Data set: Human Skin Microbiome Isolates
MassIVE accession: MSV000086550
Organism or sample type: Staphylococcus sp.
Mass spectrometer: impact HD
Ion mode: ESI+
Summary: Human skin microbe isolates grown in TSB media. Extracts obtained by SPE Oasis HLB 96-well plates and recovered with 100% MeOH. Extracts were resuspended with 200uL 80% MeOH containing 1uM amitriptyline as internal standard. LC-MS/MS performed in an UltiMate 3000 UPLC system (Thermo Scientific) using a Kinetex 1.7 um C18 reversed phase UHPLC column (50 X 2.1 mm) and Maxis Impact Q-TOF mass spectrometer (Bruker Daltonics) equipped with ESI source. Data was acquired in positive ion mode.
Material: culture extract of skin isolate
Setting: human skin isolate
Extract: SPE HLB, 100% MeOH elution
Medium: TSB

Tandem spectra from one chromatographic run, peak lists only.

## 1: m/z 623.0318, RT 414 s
331.943 14% | 393.963 24% | 413.971 15% | 415.966 13% | 455.983 20% | 475.989 22% | 477.985 36% | 540.004 100% | 558.016 30% | 623.031 84%

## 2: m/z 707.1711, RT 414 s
223.045 6% | 225.027 4% | 299.048 6% | 355.060 7% | 356.062 8% | 357.058 14% | 359.019 5% | 361.015 5% | 537.484 5% | 707.170 100%

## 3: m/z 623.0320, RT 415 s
331.943 11% | 393.963 23% | 413.968 14% | 415.965 14% | 455.982 22% | 475.989 22% | 477.985 39% | 540.004 100% | 558.015 33% | 623.032 89%

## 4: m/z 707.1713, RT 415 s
223.047 7% | 286.993 5% | 299.050 8% | 355.061 10% | 356.061 9% | 357.058 9% | 359.017 6% | 361.016 7% | 537.487 5% | 707.169 100%

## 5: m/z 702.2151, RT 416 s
223.044 37% | 284.995 27% | 299.049 39% | 355.060 100% | 356.061 38% | 357.060 19% | 359.019 45% | 360.019 17% | 371.090 28% | 429.081 24%

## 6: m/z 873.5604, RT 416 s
299.241 1% | 365.105 1% | 631.329 4% | 632.323 2% | 645.346 3% | 646.354 2% | 647.349 1% | 659.352 1% | 707.165 2% | 873.558 100%

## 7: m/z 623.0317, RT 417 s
331.943 13% | 393.963 26% | 413.971 15% | 415.967 13% | 455.982 20% | 475.988 24% | 477.985 39% | 540.004 100% | 558.014 33% | 623.031 88%

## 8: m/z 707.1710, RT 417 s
115.055 10% | 299.048 9% | 300.052 7% | 301.047 7% | 355.062 9% | 356.061 10% | 357.059 6% | 361.018 8% | 537.489 24% | 707.169 100%

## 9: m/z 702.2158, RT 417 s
223.044 49% | 225.025 25% | 281.035 16% | 284.994 22% | 299.048 55% | 355.059 100% | 356.061 27% | 359.018 45% | 371.095 16% | 429.082 27%

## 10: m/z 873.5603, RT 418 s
194.980 1% | 286.234 1% | 299.246 1% | 617.310 2% | 631.332 4% | 632.334 1% | 645.351 5% | 646.355 2% | 647.361 1% | 873.560 100%

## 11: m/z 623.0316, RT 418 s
331.942 13% | 393.963 25% | 413.969 16% | 415.966 15% | 455.982 23% | 475.989 24% | 477.985 39% | 540.004 100% | 558.015 36% | 623.032 94%

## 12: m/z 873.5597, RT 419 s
127.012 1% | 299.247 1% | 510.455 1% | 617.315 2% | 631.328 4% | 632.335 2% | 645.347 5% | 646.344 1% | 659.357 1% | 873.560 100%

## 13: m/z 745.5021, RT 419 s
85.066 2% | 194.981 100% | 195.985 4% | 299.249 2% | 551.501 19% | 552.509 8% | 553.508 3% | 573.487 5% | 603.535 6% | 745.502 20%

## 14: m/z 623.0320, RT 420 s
331.943 15% | 393.962 26% | 413.970 16% | 415.966 15% | 455.982 18% | 475.989 25% | 477.984 44% | 540.003 100% | 558.015 33% | 623.031 88%

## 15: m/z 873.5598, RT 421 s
617.329 1% | 631.329 6% | 645.344 4% | 646.351 2% | 873.560 100%

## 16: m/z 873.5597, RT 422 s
198.954 2% | 437.188 2% | 617.307 2% | 631.328 5% | 645.344 4% | 646.356 3% | 659.356 2% | 819.501 2% | 873.561 100%

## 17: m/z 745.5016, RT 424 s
194.982 100% | 195.984 4% | 551.499 17% | 552.505 7% | 573.485 4% | 574.479 2% | 603.539 5% | 604.533 3% | 622.031 2% | 745.501 10%

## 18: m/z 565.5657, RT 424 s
281.281 14% | 282.265 100% | 283.269 24% | 284.280 11% | 299.292 20% | 309.316 16% | 310.299 97% | 311.301 37% | 327.324 19% | 328.328 10%

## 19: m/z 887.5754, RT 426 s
194.984 1% | 299.243 1% | 300.246 1% | 524.483 1% | 645.346 9% | 646.352 3% | 887.576 100%

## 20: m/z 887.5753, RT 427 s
299.245 2% | 300.251 1% | 405.132 1% | 524.470 1% | 645.348 9% | 646.349 3% | 647.352 1% | 887.575 100%

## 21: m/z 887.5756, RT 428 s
299.245 2% | 300.250 1% | 523.474 1% | 524.470 1% | 645.347 11% | 646.351 4% | 647.360 1% | 887.576 100%

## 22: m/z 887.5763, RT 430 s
194.982 1% | 299.246 2% | 300.248 1% | 523.466 1% | 524.474 1% | 631.334 2% | 645.346 6% | 646.350 1% | 659.372 1% | 887.576 100%

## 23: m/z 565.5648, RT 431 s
281.280 16% | 282.265 93% | 283.268 19% | 284.276 5% | 299.295 17% | 309.314 17% | 310.298 100% | 311.301 33% | 327.328 15% | 565.568 6%

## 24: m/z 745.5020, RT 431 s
109.068 3% | 194.981 100% | 195.983 4% | 551.502 14% | 552.506 8% | 573.485 3% | 574.490 3% | 603.530 4% | 622.041 4% | 745.499 14%

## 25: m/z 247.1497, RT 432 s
83.023 3% | 98.027 3% | 103.019 2% | 107.030 6% | 120.050 10% | 124.057 100% | 125.060 8% | 148.060 23% | 154.047 8% | 165.089 9%

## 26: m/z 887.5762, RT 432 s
194.984 1% | 299.246 2% | 300.245 1% | 383.218 1% | 524.491 1% | 631.330 1% | 645.349 7% | 646.354 1% | 647.355 1% | 887.576 100%

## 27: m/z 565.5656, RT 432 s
281.279 18% | 282.265 94% | 283.271 22% | 299.292 15% | 300.295 8% | 309.314 12% | 310.298 100% | 311.302 24% | 327.324 18% | 565.565 7%

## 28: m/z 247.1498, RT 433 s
98.025 4% | 107.028 9% | 120.051 9% | 124.057 100% | 125.062 4% | 148.060 33% | 154.046 10% | 165.090 11% | 189.090 3%

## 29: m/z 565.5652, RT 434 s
281.281 17% | 282.264 91% | 283.269 25% | 299.293 19% | 300.297 6% | 309.314 15% | 310.298 100% | 311.299 22% | 312.309 5% | 327.326 18%

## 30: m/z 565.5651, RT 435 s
281.281 15% | 282.265 85% | 283.268 20% | 299.293 20% | 300.295 5% | 309.314 16% | 310.298 100% | 311.302 23% | 327.325 16% | 565.566 5%

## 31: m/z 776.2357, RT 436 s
223.045 37% | 284.995 24% | 299.049 40% | 300.048 16% | 355.060 100% | 356.064 37% | 357.059 24% | 359.019 38% | 371.092 37% | 429.081 20%

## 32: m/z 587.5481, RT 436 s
251.106 1% | 419.116 1% | 437.187 2% | 455.980 1% | 475.994 1% | 531.246 3% | 558.017 7% | 585.469 1% | 586.044 2% | 587.547 100%

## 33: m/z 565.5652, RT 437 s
281.282 12% | 282.265 84% | 283.269 23% | 284.279 5% | 299.291 19% | 309.316 13% | 310.298 100% | 311.302 23% | 312.315 5% | 327.326 16%

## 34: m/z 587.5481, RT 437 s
437.185 4% | 475.179 1% | 558.013 8% | 584.308 1% | 585.417 2% | 586.046 1% | 587.546 100%

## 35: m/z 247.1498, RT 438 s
70.025 3% | 83.024 4% | 107.029 9% | 120.051 5% | 124.057 100% | 125.061 6% | 148.061 31% | 154.046 5% | 165.089 11% | 189.091 2%

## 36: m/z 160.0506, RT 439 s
105.038 5% | 115.022 19% | 117.027 8% | 128.017 6% | 130.036 100% | 131.042 11% | 132.053 31% | 142.042 6% | 143.044 34% | 160.051 48%

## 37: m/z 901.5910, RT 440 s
109.067 1% | 138.878 1% | 194.981 1% | 538.484 1% | 631.332 1% | 645.344 4% | 646.357 1% | 647.339 1% | 659.364 2% | 901.590 100%

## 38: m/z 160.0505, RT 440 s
103.022 5% | 115.023 19% | 117.027 21% | 120.026 7% | 130.037 100% | 131.042 8% | 132.051 31% | 142.038 9% | 143.044 17% | 160.049 25%

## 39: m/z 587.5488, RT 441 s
310.297 2% | 311.281 2% | 327.325 2% | 475.986 3% | 558.012 11% | 584.274 2% | 585.445 2% | 585.485 2% | 586.043 3% | 587.547 100%

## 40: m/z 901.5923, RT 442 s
64.937 1% | 194.979 1% | 299.245 1% | 315.265 1% | 617.317 1% | 645.347 4% | 646.350 2% | 659.365 2% | 660.395 1% | 901.591 100%

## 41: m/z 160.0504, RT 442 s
115.023 34% | 117.027 14% | 129.030 5% | 130.036 100% | 131.041 19% | 132.053 35% | 142.036 10% | 143.045 33% | 158.036 6% | 160.049 38%

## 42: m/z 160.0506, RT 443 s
115.023 22% | 117.027 14% | 128.023 4% | 130.036 100% | 131.041 6% | 132.052 27% | 142.039 5% | 143.046 32% | 158.037 8% | 160.050 52%

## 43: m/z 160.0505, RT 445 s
115.022 19% | 117.027 22% | 120.026 6% | 130.036 100% | 131.041 15% | 132.052 22% | 133.058 3% | 142.037 6% | 143.045 26% | 160.050 32%

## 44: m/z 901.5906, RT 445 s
631.323 2% | 645.349 4% | 659.353 2% | 901.593 100%

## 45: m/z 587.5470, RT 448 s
80.912 2% | 279.109 1% | 437.186 3% | 558.013 5% | 559.009 2% | 584.470 2% | 586.046 2% | 587.548 100%

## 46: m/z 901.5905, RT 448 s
194.982 3% | 299.243 2% | 538.489 2% | 617.311 2% | 645.346 6% | 659.367 2% | 731.483 2% | 901.590 100%

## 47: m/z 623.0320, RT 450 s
331.943 12% | 393.963 24% | 413.969 14% | 415.964 14% | 455.983 20% | 475.989 22% | 477.985 39% | 540.003 100% | 558.015 32% | 623.032 75%

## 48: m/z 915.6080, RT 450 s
194.979 1% | 299.245 1% | 300.248 1% | 327.278 1% | 328.286 1% | 552.510 1% | 645.348 4% | 646.348 2% | 673.379 2% | 915.607 100%

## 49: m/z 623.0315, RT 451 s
331.943 14% | 393.962 24% | 413.970 15% | 415.966 14% | 455.983 21% | 475.989 26% | 477.986 38% | 540.003 100% | 558.015 34% | 623.031 90%

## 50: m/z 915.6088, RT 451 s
194.983 1% | 299.246 1% | 327.276 1% | 551.501 1% | 552.504 1% | 645.348 5% | 646.348 2% | 673.379 3% | 745.499 1% | 915.607 100%

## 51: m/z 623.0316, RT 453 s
331.943 13% | 393.962 26% | 413.970 14% | 415.966 13% | 455.983 19% | 475.988 22% | 477.985 41% | 540.004 100% | 558.014 33% | 623.032 86%

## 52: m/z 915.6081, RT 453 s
194.980 2% | 327.278 1% | 645.343 6% | 646.353 1% | 673.375 3% | 674.387 1% | 745.511 1% | 855.211 1% | 915.605 100%

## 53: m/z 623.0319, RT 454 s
331.943 12% | 393.961 21% | 413.969 14% | 415.967 11% | 455.984 21% | 475.989 23% | 477.985 39% | 540.003 100% | 558.014 33% | 623.032 83%

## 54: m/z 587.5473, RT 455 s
437.189 3% | 558.015 12% | 584.516 1% | 585.240 2% | 585.317 2% | 585.449 1% | 587.548 100%

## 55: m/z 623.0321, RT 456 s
331.943 13% | 393.964 24% | 413.970 14% | 415.965 13% | 455.982 26% | 475.990 22% | 477.986 38% | 540.004 100% | 558.013 32% | 623.032 82%

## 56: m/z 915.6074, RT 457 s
194.987 1% | 299.242 2% | 551.519 1% | 645.336 3% | 646.356 3% | 673.374 3% | 742.522 2% | 743.535 1% | 858.222 1% | 915.607 100%

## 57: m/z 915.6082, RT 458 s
194.980 3% | 299.243 1% | 645.341 5% | 646.342 2% | 673.377 2% | 674.382 1% | 855.206 3% | 856.193 2% | 857.208 4% | 915.607 100%

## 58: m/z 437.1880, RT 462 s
184.870 11% | 267.095 7% | 303.109 6% | 435.217 5% | 437.187 100%

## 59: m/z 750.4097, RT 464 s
194.980 9% | 283.248 4% | 437.186 2% | 653.323 3% | 694.357 3% | 709.380 100% | 710.386 64% | 711.381 63% | 712.384 28% | 713.388 6%

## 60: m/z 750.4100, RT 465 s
194.981 4% | 195.117 2% | 198.952 2% | 693.355 2% | 709.382 100% | 710.387 53% | 711.382 59% | 712.388 20% | 713.389 4% | 750.409 3%
